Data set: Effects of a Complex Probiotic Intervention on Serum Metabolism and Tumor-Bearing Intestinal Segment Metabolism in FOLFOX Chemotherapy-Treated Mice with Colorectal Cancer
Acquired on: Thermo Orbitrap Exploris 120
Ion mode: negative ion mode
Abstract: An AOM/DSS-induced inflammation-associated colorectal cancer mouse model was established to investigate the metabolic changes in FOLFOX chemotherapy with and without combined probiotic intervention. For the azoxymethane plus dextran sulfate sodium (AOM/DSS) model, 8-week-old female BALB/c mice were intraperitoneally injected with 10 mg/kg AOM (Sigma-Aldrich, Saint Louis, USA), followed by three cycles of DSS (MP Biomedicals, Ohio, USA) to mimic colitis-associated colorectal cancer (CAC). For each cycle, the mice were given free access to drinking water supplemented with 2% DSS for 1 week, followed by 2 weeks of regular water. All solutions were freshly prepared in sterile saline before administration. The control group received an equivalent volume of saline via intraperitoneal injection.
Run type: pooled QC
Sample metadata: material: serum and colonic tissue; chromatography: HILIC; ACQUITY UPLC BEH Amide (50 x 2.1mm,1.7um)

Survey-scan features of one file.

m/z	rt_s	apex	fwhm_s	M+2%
417.025	54	2.7e5	7	-
433.000	54	2.4e5	5	-
287.185	54	1.7e5	4	-
555.315	54	1.4e5	6	-
434.990	54	1.3e5	15	-
429.980	54	1.2e5	4	-
291.962	54	1.2e5	7	-
432.975	54	1.1e5	6	-
99.008	54	9.7e5	3	-
219.174	54	3.2e5	28	-
117.928	54	2.3e5	29	-
411.009	54	2.2e5	5	-
363.072	54	1.9e5	15	-
324.064	54	1.7e5	9	-
296.926	54	1.5e5	11	-
366.985	54	1.5e5	10	-
407.979	54	1.2e5	8	-
244.975	54	1.0e5	8	-
112.051	54	1.0e5	19	-
281.012	54	9.5e4	5	-
831.499	54	8.4e4	10	-
282.008	55	2.0e6	9	-
237.060	55	1.7e6	13	-
391.283	55	1.7e6	4	-
982.621	55	1.7e6	6	29
323.002	55	8.2e5	7	-
543.022	55	6.9e5	5	-
297.982	55	6.6e5	9	-
617.270	55	6.6e5	19	17
527.048	55	5.5e5	5	-
569.331	55	5.1e5	4	-
210.043	55	4.4e5	13	-
1006.619	55	4.3e5	6	-
479.299	55	3.9e5	3	-
335.077	55	3.6e5	9	-
930.590	55	2.7e5	5	-
857.091	55	2.3e5	3	-
1030.620	55	2.1e5	5	-
287.961	55	2.0e5	7	-
541.336	55	1.9e5	4	-
255.581	55	1.8e5	17	-
456.990	55	1.8e5	7	-
521.032	55	1.7e5	3	-
114.936	55	1.7e5	17	-
130.022	55	1.5e5	24	-
377.052	55	1.3e5	7	-
116.043	55	1.1e5	19	-
458.989	55	1.1e5	3	-
86.032	55	9.3e4	16	-
637.071	56	1.9e6	5	-
956.603	56	1.5e6	6	21
518.002	56	1.3e6	7	8
669.019	56	8.2e5	5	20
533.976	56	5.8e5	6	-
978.589	56	4.9e5	6	-
285.963	56	4.8e5	7	-
1002.589	56	4.3e5	8	33
139.001	56	4.0e5	6	-
980.603	56	3.7e5	6	-
873.065	56	3.5e5	3	-
121.999	56	3.5e5	7	-
602.979	56	2.7e5	7	-
1009.704	56	2.5e5	7	-
296.955	56	2.3e5	5	-
889.039	56	2.2e5	3	-
558.996	56	2.1e5	6	-
753.996	56	1.7e5	5	-
377.195	56	1.6e5	15	-
1174.609	56	1.4e5	3	-
1039.567	56	9.9e4	7	-
587.005	56	8.1e4	5	-
154.025	56	2.0e6	6	-
279.034	56	8.4e5	12	-
502.028	56	8.1e5	7	-
87.012	56	5.4e5	7	-
281.088	56	4.0e5	7	-
149.027	56	3.2e5	13	-
186.986	56	2.9e5	9	-
738.023	56	2.6e5	4	-
127.014	56	2.2e5	6	-
899.594	56	1.9e5	7	-
886.547	56	1.8e5	27	-
296.984	56	1.5e5	7	-
349.056	56	1.4e5	5	-
411.039	56	1.4e5	7	-
490.982	56	1.4e5	3	-
171.051	56	1.3e5	10	-
344.984	56	1.2e5	9	-
336.948	56	1.2e5	5	-
390.954	56	1.2e5	5	-
334.081	56	1.1e5	3	-
350.088	56	9.5e4	7	-
561.254	56	9.4e4	3	-
331.247	56	9.3e4	5	-
329.010	56	8.5e4	7	-
116.928	57	1.7e6	15	-
137.986	57	6.9e5	23	-
118.058	57	6.4e5	14	-
424.085	57	5.1e5	7	-
290.142	57	3.2e5	23	-
